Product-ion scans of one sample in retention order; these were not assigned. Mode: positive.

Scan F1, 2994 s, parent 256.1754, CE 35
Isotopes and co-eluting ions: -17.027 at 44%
peaks <- data.frame(mass = c(239.1036),
  int = c(100))

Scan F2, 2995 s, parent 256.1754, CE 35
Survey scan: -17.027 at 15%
peaks <- data.frame(mass = c(239.0815),
  int = c(100))

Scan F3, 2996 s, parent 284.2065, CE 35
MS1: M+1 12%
peaks <- data.frame(mass = c(239.1356, 240.1704),
  int = c(100, 10))

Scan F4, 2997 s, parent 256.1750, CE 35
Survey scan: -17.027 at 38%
peaks <- data.frame(mass = c(239.0876),
  int = c(100))

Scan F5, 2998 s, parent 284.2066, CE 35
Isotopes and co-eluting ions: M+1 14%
peaks <- data.frame(mass = c(239.1393, 240.1608),
  int = c(100, 12))

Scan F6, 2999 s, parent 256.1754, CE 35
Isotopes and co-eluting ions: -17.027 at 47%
peaks <- data.frame(mass = c(239.1926),
  int = c(100))

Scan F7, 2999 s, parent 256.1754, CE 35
peaks <- data.frame(mass = c(239.0860),
  int = c(100))

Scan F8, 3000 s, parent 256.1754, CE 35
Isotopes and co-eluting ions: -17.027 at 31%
peaks <- data.frame(mass = c(239.1562),
  int = c(100))

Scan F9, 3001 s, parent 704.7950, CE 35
peaks <- data.frame(mass = c(221.2146, 357.4394, 374.0784, 383.7201, 419.4936, 471.4970, 501.6978, 645.1399, 667.7365, 685.7292),
  int = c(45, 100, 35, 39, 53, 34, 39, 58, 34, 40))

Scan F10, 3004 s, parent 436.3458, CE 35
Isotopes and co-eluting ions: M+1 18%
peaks <- data.frame(mass = c(390.9450, 392.2061, 393.7984, 394.6705, 395.8042, 412.3263, 415.6993, 416.9751, 423.0818, 428.2228),
  int = c(100, 17, 5, 8, 5, 5, 3, 6, 7, 3))

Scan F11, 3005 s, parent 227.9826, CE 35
peaks <- data.frame(mass = c(186.8923),
  int = c(100))

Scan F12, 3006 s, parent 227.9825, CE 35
peaks <- data.frame(mass = c(186.9577),
  int = c(100))

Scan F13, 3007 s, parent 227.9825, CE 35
peaks <- data.frame(mass = c(186.8765),
  int = c(100))

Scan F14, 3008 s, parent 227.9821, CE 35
peaks <- data.frame(mass = c(186.9059),
  int = c(100))

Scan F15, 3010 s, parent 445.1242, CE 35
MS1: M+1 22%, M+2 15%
peaks <- data.frame(mass = c(341.0758, 341.9776, 399.0956, 400.1226, 426.1863, 428.3744, 428.9964, 430.1195),
  int = c(16, 5, 7, 3, 3, 5, 100, 24))

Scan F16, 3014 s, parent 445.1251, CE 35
peaks <- data.frame(mass = c(341.0265, 342.1232, 399.1297, 428.9460, 430.0866),
  int = c(16, 4, 6, 100, 20))

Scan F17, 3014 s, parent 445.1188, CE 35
peaks <- data.frame(mass = c(293.8474, 341.0720, 341.8787, 400.2212, 428.9696, 429.9645),
  int = c(6, 11, 7, 3, 100, 9))

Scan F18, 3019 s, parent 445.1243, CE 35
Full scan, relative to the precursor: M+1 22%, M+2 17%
peaks <- data.frame(mass = c(341.0137, 342.1109, 428.9441, 430.0190),
  int = c(19, 4, 100, 23))

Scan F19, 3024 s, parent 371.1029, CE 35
peaks <- data.frame(mass = c(355.0553, 356.1256),
  int = c(100, 28))

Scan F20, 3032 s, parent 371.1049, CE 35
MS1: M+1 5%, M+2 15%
peaks <- data.frame(mass = c(355.0037, 356.0226),
  int = c(100, 31))

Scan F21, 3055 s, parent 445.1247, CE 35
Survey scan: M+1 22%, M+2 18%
peaks <- data.frame(mass = c(341.1061, 358.6774, 428.9824, 429.9760),
  int = c(16, 3, 100, 4))

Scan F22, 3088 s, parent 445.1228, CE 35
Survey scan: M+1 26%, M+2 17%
peaks <- data.frame(mass = c(341.0342, 341.9855, 428.9430, 429.9132),
  int = c(15, 4, 100, 16))

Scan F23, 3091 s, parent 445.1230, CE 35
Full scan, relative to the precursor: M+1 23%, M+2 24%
peaks <- data.frame(mass = c(341.0220, 342.0608, 428.9254, 429.9334),
  int = c(17, 3, 100, 16))

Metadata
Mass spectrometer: LTQ-FT (Thermo Fisher Scientific)
Run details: blank or medium control
Study: Lotus japonicus flower metabolite analysis
Accession: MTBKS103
